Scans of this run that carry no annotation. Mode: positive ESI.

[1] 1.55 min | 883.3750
120.0784 -> 3
166.0840 -> 22
295.1269 -> 100
296.1303 -> 16

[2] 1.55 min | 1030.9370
166.0838 -> 12
295.1268 -> 100
296.1298 -> 16

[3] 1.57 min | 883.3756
120.0783 -> 4
166.0839 -> 23
278.1005 -> 3
295.1267 -> 100
296.1299 -> 17

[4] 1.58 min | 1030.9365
166.0837 -> 12
295.1269 -> 100
296.1303 -> 14

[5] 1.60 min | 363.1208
73.0107 -> 4
82.0631 -> 9
84.0426 -> 17
96.0434 -> 4
110.0583 -> 14
114.0537 -> 22
116.0511 -> 6
128.0669 -> 48
130.0489 -> 13
142.0468 -> 33
143.0503 -> 4
145.0294 -> 89
146.0319 -> 4
156.0633 -> 100
157.0680 -> 5
162.0556 -> 11
174.0726 -> 3
228.0665 -> 5
274.0709 -> 6

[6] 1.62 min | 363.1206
73.0096 -> 3
82.0638 -> 9
84.0431 -> 17
99.0247 -> 4
110.0577 -> 17
114.0530 -> 10
116.0503 -> 3
128.0686 -> 44
129.0714 -> 4
130.0467 -> 14
142.0472 -> 13
145.0292 -> 86
146.0345 -> 5
147.0248 -> 4
156.0627 -> 100
157.0662 -> 6
162.0553 -> 7
182.0576 -> 3
228.0661 -> 6
274.0726 -> 4

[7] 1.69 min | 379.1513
73.0093 -> 8
84.0438 -> 14
96.0429 -> 7
99.0258 -> 6
114.0527 -> 50
119.0145 -> 5
130.0479 -> 19
132.0070 -> 6
140.0685 -> 4
142.0474 -> 39
145.0290 -> 100
146.0322 -> 12
152.0684 -> 5
162.0562 -> 5
174.0543 -> 22
186.0732 -> 11
228.0665 -> 8
283.1036 -> 9
303.0978 -> 7
329.1156 -> 6

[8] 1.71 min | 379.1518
84.0442 -> 11
96.0428 -> 4
98.0590 -> 7
114.0530 -> 32
130.0468 -> 16
140.0685 -> 8
142.0480 -> 31
145.0292 -> 100
146.0318 -> 7
162.0535 -> 4
174.0551 -> 21
175.0551 -> 4
228.0683 -> 6
257.0975 -> 5
274.0722 -> 10
303.1001 -> 11

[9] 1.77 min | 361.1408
84.0416 -> 5
88.0352 -> 4
110.0553 -> 3
114.0514 -> 5
126.0888 -> 35
130.0483 -> 10
145.0298 -> 29
154.0842 -> 100
166.0461 -> 4
184.0594 -> 3
200.0903 -> 12
228.0659 -> 4

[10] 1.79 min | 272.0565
73.0095 -> 13
78.9654 -> 12
94.9596 -> 24
99.0250 -> 10
108.0768 -> 5
110.0565 -> 6
120.0775 -> 5
123.0399 -> 12
126.0367 -> 5
133.0832 -> 5
136.0709 -> 19
137.0054 -> 13
138.0520 -> 11
140.0135 -> 17
145.0294 -> 100
146.0316 -> 9
148.0717 -> 8
151.0349 -> 18
152.0465 -> 6
154.0347 -> 5
164.0676 -> 5
166.0471 -> 6
167.0134 -> 7
170.0623 -> 12
174.0526 -> 4
180.0453 -> 12
184.0561 -> 14
186.0185 -> 28
198.0576 -> 14
208.0444 -> 5
226.0508 -> 36
227.0609 -> 6

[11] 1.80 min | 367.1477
82.0646 -> 6
84.0425 -> 32
98.0591 -> 5
103.0518 -> 11
107.0462 -> 6
110.0564 -> 18
112.0726 -> 5
114.0526 -> 25
120.0775 -> 62
121.0796 -> 6
128.0671 -> 43
130.0476 -> 26
131.0456 -> 17
132.0794 -> 7
140.0686 -> 6
142.0466 -> 18
145.0291 -> 52
149.0571 -> 13
156.0625 -> 100
157.0654 -> 8
160.0684 -> 7
166.0833 -> 22
174.0541 -> 6
178.0821 -> 5
186.0889 -> 23
187.0923 -> 5
206.0778 -> 8
232.0934 -> 43
278.1021 -> 30
283.1075 -> 5

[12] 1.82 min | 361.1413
84.0424 -> 5
103.0525 -> 3
126.0898 -> 34
130.0484 -> 6
131.0461 -> 24
140.0691 -> 4
145.0304 -> 25
154.0840 -> 100
155.0839 -> 3
156.0634 -> 5
163.0761 -> 5
200.0895 -> 8
228.0629 -> 3
274.0553 -> 3

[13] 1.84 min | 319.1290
84.0424 -> 17
84.0779 -> 5
86.0585 -> 10
98.0582 -> 12
99.0393 -> 8
111.0539 -> 8
112.0733 -> 100
113.0771 -> 5
114.1012 -> 7
128.0793 -> 33
130.0487 -> 12
136.0359 -> 4
138.0531 -> 4
138.0889 -> 81
139.0884 -> 4
142.0664 -> 33
144.0979 -> 5
145.0293 -> 51
158.0788 -> 61
164.0315 -> 5
166.0841 -> 41
167.0878 -> 5
169.0820 -> 4
172.0953 -> 17
184.0954 -> 34
190.1079 -> 6
201.1128 -> 20
212.0883 -> 8
212.1238 -> 14
240.1214 -> 67
241.1272 -> 10
253.0969 -> 6
258.1320 -> 52
259.1338 -> 9
317.1801 -> 14
319.1327 -> 5

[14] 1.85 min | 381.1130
84.0422 -> 24
87.0250 -> 13
104.9988 -> 5
110.0564 -> 4
113.0409 -> 11
114.0348 -> 22
115.0365 -> 8
119.0133 -> 12
120.0075 -> 5
129.0638 -> 7
130.0481 -> 26
131.0509 -> 10
142.0272 -> 6
145.0132 -> 6
152.0640 -> 5
153.0643 -> 6
158.0266 -> 5
160.0398 -> 100
161.0433 -> 8
163.0237 -> 6
168.0702 -> 9
171.0740 -> 17
192.0106 -> 5
199.0679 -> 15
202.0513 -> 10
217.0780 -> 12
232.0289 -> 8
234.0590 -> 8
248.0759 -> 7
249.0532 -> 45
274.0562 -> 5

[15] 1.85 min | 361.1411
84.0424 -> 7
103.0523 -> 17
114.0531 -> 6
126.0895 -> 10
130.0448 -> 4
131.0468 -> 100
132.0507 -> 10
142.0501 -> 5
145.0299 -> 24
154.0842 -> 49
163.0367 -> 12
163.0731 -> 13

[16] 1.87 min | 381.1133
79.0525 -> 4
84.0434 -> 26
85.0111 -> 7
87.0255 -> 19
88.0315 -> 6
113.0396 -> 22
114.0351 -> 32
115.0390 -> 9
119.0137 -> 16
120.0087 -> 7
129.0620 -> 7
130.0475 -> 31
131.0130 -> 4
131.0501 -> 26
140.0677 -> 4
145.0139 -> 9
152.0678 -> 10
153.0591 -> 5
154.0483 -> 6
158.0275 -> 7
160.0392 -> 100
161.0407 -> 7
162.0395 -> 5
168.0629 -> 13
169.0660 -> 4
171.0745 -> 29
199.0693 -> 13
202.0540 -> 5
202.0700 -> 9
203.0470 -> 4
217.0804 -> 13
234.0606 -> 11
249.0522 -> 44
250.0524 -> 6
272.0583 -> 5
289.0816 -> 5

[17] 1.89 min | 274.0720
94.0274 -> 9
97.0252 -> 5
103.0509 -> 6
110.0577 -> 26
112.0359 -> 8
113.0214 -> 10
120.0433 -> 16
122.0574 -> 9
124.0362 -> 7
138.0518 -> 100
139.0585 -> 5
141.0380 -> 8
145.0277 -> 6
148.0738 -> 7
152.0313 -> 10
153.0422 -> 6
156.0634 -> 6
166.0477 -> 32
167.0499 -> 5
184.0572 -> 25
189.0432 -> 6
226.0495 -> 7

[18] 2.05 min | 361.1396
73.0100 -> 5
74.0049 -> 5
84.0429 -> 5
99.0233 -> 5
126.0891 -> 52
127.0911 -> 6
130.0467 -> 12
145.0300 -> 33
151.9821 -> 5
154.0831 -> 100
155.0893 -> 5
200.0859 -> 4

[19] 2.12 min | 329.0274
74.0229 -> 10
84.0431 -> 44
85.0466 -> 4
102.0506 -> 3
105.9759 -> 18
110.9369 -> 78
112.9328 -> 15
130.0479 -> 37
151.9811 -> 100
152.9832 -> 6
153.9749 -> 6
168.0505 -> 4
171.9841 -> 5
176.0353 -> 9
182.9575 -> 8
186.0329 -> 4
188.0330 -> 4
199.9830 -> 12
204.0708 -> 5
217.9912 -> 4
265.9946 -> 3

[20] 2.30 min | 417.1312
81.0325 -> 8
84.0432 -> 8
96.0422 -> 5
98.0578 -> 7
108.0785 -> 6
109.0274 -> 14
114.0551 -> 5
126.0552 -> 8
128.0681 -> 5
130.0471 -> 17
131.0490 -> 5
136.0726 -> 27
142.0473 -> 14
144.0638 -> 5
145.0284 -> 100
146.0326 -> 5
152.0659 -> 6
154.0478 -> 5
164.0680 -> 97
165.0702 -> 12
166.0831 -> 25
174.0514 -> 5
182.0786 -> 13
184.0916 -> 6
192.0619 -> 41
194.0805 -> 10
210.0729 -> 58
211.0767 -> 12
212.0865 -> 4
228.0647 -> 18
232.0988 -> 11
237.0892 -> 6
238.0695 -> 16
274.0677 -> 7
278.1004 -> 9
353.1132 -> 9

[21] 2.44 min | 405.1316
84.0437 -> 10
109.0636 -> 7
130.0461 -> 14
145.0296 -> 100
146.0294 -> 8
155.0680 -> 9
156.0690 -> 8
162.0569 -> 18
167.0403 -> 9
169.0298 -> 7
187.0356 -> 4
195.0702 -> 26
223.0648 -> 5
228.0694 -> 8
243.1006 -> 8
259.0607 -> 4
274.0710 -> 5
276.0825 -> 6
296.0818 -> 17
297.0903 -> 9

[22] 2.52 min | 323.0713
73.0097 -> 35
74.0059 -> 8
74.0218 -> 10
83.0590 -> 5
84.0428 -> 100
98.0575 -> 5
102.0530 -> 5
104.9804 -> 21
105.9781 -> 5
120.0090 -> 42
120.9936 -> 5
126.0518 -> 6
129.0634 -> 9
130.0473 -> 75
144.0625 -> 18
148.0228 -> 11
151.9811 -> 52
152.9896 -> 16
153.0635 -> 14
154.0463 -> 19
155.0787 -> 6
156.0625 -> 17
173.0893 -> 8
177.0038 -> 6
186.0190 -> 20
188.0356 -> 6
194.0278 -> 15
199.0699 -> 19
200.0526 -> 15
201.0582 -> 7
203.0450 -> 7
217.0786 -> 5
232.0246 -> 27
249.0516 -> 28
265.0055 -> 6
282.0315 -> 7

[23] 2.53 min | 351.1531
103.0496 -> 5
107.0477 -> 7
112.0729 -> 40
120.0782 -> 52
140.0679 -> 100
141.0707 -> 8
166.0849 -> 22
186.0886 -> 21
232.0949 -> 29
233.0983 -> 8
278.0984 -> 11

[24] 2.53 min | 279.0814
73.0096 -> 11
84.0419 -> 5
86.0579 -> 16
104.9788 -> 8
106.9768 -> 4
110.0590 -> 33
111.0624 -> 4
112.0734 -> 59
116.0134 -> 12
120.0068 -> 7
144.0631 -> 5
145.0273 -> 5
148.0218 -> 4
151.9777 -> 4
155.0802 -> 5
156.0628 -> 100
157.0693 -> 46
188.0359 -> 69
189.0600 -> 16
221.0156 -> 44
238.0443 -> 4
262.0529 -> 6

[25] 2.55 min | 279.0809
73.0106 -> 13
86.0582 -> 26
104.9798 -> 7
110.0584 -> 35
111.0661 -> 7
112.0730 -> 74
116.0144 -> 8
120.0097 -> 8
144.0637 -> 6
151.9809 -> 6
156.0631 -> 100
157.0705 -> 44
158.0693 -> 4
188.0352 -> 56
189.0382 -> 5
189.0572 -> 7
205.0629 -> 3
221.0147 -> 35
222.0179 -> 3
238.0418 -> 5
262.0530 -> 9

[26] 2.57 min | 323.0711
73.0096 -> 37
74.0055 -> 7
74.0224 -> 9
84.0429 -> 100
85.0462 -> 4
98.0578 -> 5
102.0535 -> 8
104.9805 -> 27
105.9771 -> 4
120.0089 -> 49
126.0524 -> 4
129.0637 -> 9
130.0473 -> 67
144.0631 -> 16
148.0223 -> 12
151.9807 -> 41
152.9887 -> 10
153.0632 -> 11
154.0472 -> 21
155.0785 -> 5
156.0631 -> 16
173.0891 -> 9
177.0011 -> 6
186.0192 -> 21
188.0346 -> 5
194.0278 -> 11
199.0688 -> 17
200.0531 -> 15
201.0598 -> 5
203.0462 -> 6
217.0793 -> 6
218.9991 -> 4
232.0251 -> 20
249.0517 -> 19
265.0053 -> 5
282.0317 -> 6

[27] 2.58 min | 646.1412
73.0096 -> 3
104.9807 -> 4
130.0473 -> 10
148.0221 -> 5
151.9809 -> 30
177.0010 -> 11
194.0278 -> 57
195.0307 -> 4
196.0233 -> 5
249.0516 -> 11
260.0385 -> 7
282.0316 -> 6
306.0443 -> 10
323.0708 -> 100
324.0735 -> 12
325.0680 -> 9

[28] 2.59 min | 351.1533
107.0464 -> 3
112.0736 -> 32
120.0785 -> 34
121.0802 -> 4
131.0480 -> 10
140.0680 -> 100
141.0716 -> 11
149.0594 -> 4
166.0824 -> 14
186.0837 -> 9
232.0946 -> 21
278.1002 -> 13

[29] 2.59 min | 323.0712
73.0096 -> 41
74.0057 -> 8
74.0224 -> 7
83.0587 -> 4
84.0429 -> 100
85.0458 -> 5
98.0582 -> 5
102.0528 -> 7
104.9807 -> 30
105.9768 -> 5
120.0089 -> 52
126.0524 -> 4
129.0633 -> 10
130.0475 -> 71
144.0628 -> 17
148.0225 -> 13
151.9806 -> 39
152.9880 -> 11
153.0632 -> 12
154.0474 -> 21
155.0793 -> 6
156.0629 -> 18
173.0895 -> 9
177.0014 -> 6
186.0194 -> 21
188.0345 -> 5
194.0282 -> 11
199.0687 -> 18
200.0530 -> 16
201.0603 -> 5
203.0458 -> 7
217.0791 -> 7
232.0251 -> 21
249.0513 -> 19
265.0045 -> 4
282.0314 -> 6

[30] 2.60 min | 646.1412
73.0098 -> 4
104.9805 -> 5
130.0474 -> 10
148.0225 -> 4
151.9808 -> 29
177.0013 -> 11
194.0279 -> 57
195.0305 -> 4
196.0238 -> 5
249.0514 -> 10
260.0386 -> 7
282.0320 -> 6
306.0442 -> 10
323.0710 -> 100
324.0737 -> 12
325.0686 -> 10

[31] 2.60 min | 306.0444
73.0097 -> 19
84.0428 -> 42
85.0436 -> 5
104.9796 -> 5
113.9972 -> 6
120.0776 -> 5
130.0487 -> 36
144.0636 -> 6
145.0285 -> 21
153.0637 -> 7
154.0481 -> 100
155.0507 -> 8
155.0757 -> 17
156.0632 -> 94
159.0451 -> 37
160.0025 -> 21
186.0888 -> 5
199.0683 -> 16
200.0540 -> 38
201.0602 -> 25
232.0257 -> 75
233.0272 -> 6
233.0490 -> 7
265.0048 -> 15

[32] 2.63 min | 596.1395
73.0090 -> 5
104.9809 -> 6
120.0087 -> 4
130.0478 -> 15
148.0216 -> 6
151.9811 -> 38
153.9777 -> 4
177.0002 -> 14
194.0278 -> 66
195.0306 -> 6
196.0235 -> 4
232.0253 -> 3
249.0513 -> 15
260.0372 -> 8
282.0317 -> 6
306.0449 -> 12
323.0710 -> 100
324.0742 -> 16
325.0677 -> 9

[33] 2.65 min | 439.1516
73.0101 -> 10
99.0257 -> 6
130.0472 -> 33
145.0290 -> 100
146.0299 -> 9
166.0848 -> 20
167.0869 -> 4
192.0992 -> 6
232.0236 -> 5
274.0717 -> 30
275.0775 -> 3
278.0985 -> 8
439.1494 -> 4

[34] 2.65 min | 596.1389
73.0093 -> 7
104.9804 -> 6
120.0081 -> 4
130.0478 -> 16
148.0229 -> 6
151.9809 -> 45
153.9775 -> 4
177.0005 -> 10
186.0214 -> 3
194.0277 -> 74
195.0295 -> 7
196.0235 -> 4
232.0268 -> 4
249.0527 -> 15
260.0373 -> 9
282.0302 -> 7
306.0435 -> 11
323.0709 -> 100
324.0742 -> 15
325.0661 -> 8

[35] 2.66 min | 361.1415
84.0418 -> 8
99.0254 -> 4
110.0597 -> 4
126.0890 -> 46
130.0447 -> 8
137.0558 -> 7
145.0277 -> 21
154.0835 -> 100
155.0869 -> 8

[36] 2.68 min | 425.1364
73.0107 -> 10
99.0243 -> 7
130.0476 -> 30
145.0292 -> 100
146.0317 -> 8
152.0682 -> 6
186.0223 -> 3
232.0242 -> 6
246.0743 -> 4
274.0720 -> 23

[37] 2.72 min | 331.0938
84.0427 -> 7
116.0127 -> 4
118.0625 -> 9
119.0113 -> 4
130.0481 -> 8
132.0780 -> 7
142.0646 -> 5
144.0788 -> 23
146.0570 -> 72
159.0883 -> 14
170.0566 -> 7
188.0678 -> 100
189.0713 -> 5
225.1005 -> 20

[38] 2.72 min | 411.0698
84.0446 -> 6
92.0155 -> 6
122.0560 -> 6
129.0641 -> 10
130.0472 -> 34
140.0693 -> 13
145.0305 -> 16
153.0612 -> 5
158.0252 -> 5
168.0638 -> 35
171.0735 -> 9
176.0348 -> 16
186.0214 -> 6
188.1052 -> 5
199.0655 -> 12
200.0743 -> 7
203.0451 -> 12
204.0723 -> 9
205.0628 -> 5
217.0811 -> 8
232.0943 -> 6
234.1070 -> 7
249.0515 -> 100
250.0568 -> 23
266.0131 -> 5
321.0516 -> 7

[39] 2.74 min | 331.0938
84.0429 -> 10
118.0619 -> 6
130.0469 -> 5
132.0790 -> 11
144.0777 -> 19
146.0579 -> 92
159.0889 -> 21
170.0551 -> 7
188.0679 -> 100
225.0983 -> 13

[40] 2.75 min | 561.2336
112.0848 -> 4
114.0536 -> 3
115.0839 -> 2
128.0782 -> 7
130.0944 -> 3
140.0802 -> 3
145.0283 -> 19
146.0893 -> 6
147.0249 -> 2
152.0690 -> 3
156.0631 -> 3
158.0922 -> 4
162.0563 -> 5
175.1161 -> 23
180.0640 -> 2
211.1058 -> 8
212.0894 -> 12
226.1142 -> 7
228.0664 -> 20
229.0701 -> 2
236.1067 -> 3
254.1122 -> 7
270.1541 -> 3
271.1374 -> 18
289.1476 -> 20
290.1513 -> 4
291.0961 -> 10
372.1880 -> 6
387.1220 -> 4
400.1836 -> 16
401.1912 -> 2
418.1938 -> 12
419.1940 -> 4
487.2130 -> 3
543.2223 -> 3
561.2325 -> 100

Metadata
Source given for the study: food metagenome
Acquired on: maXis
Extract: ethanol-water
Material: food
Method: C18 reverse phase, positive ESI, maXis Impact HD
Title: GFOP - Food - Plate1-26;28
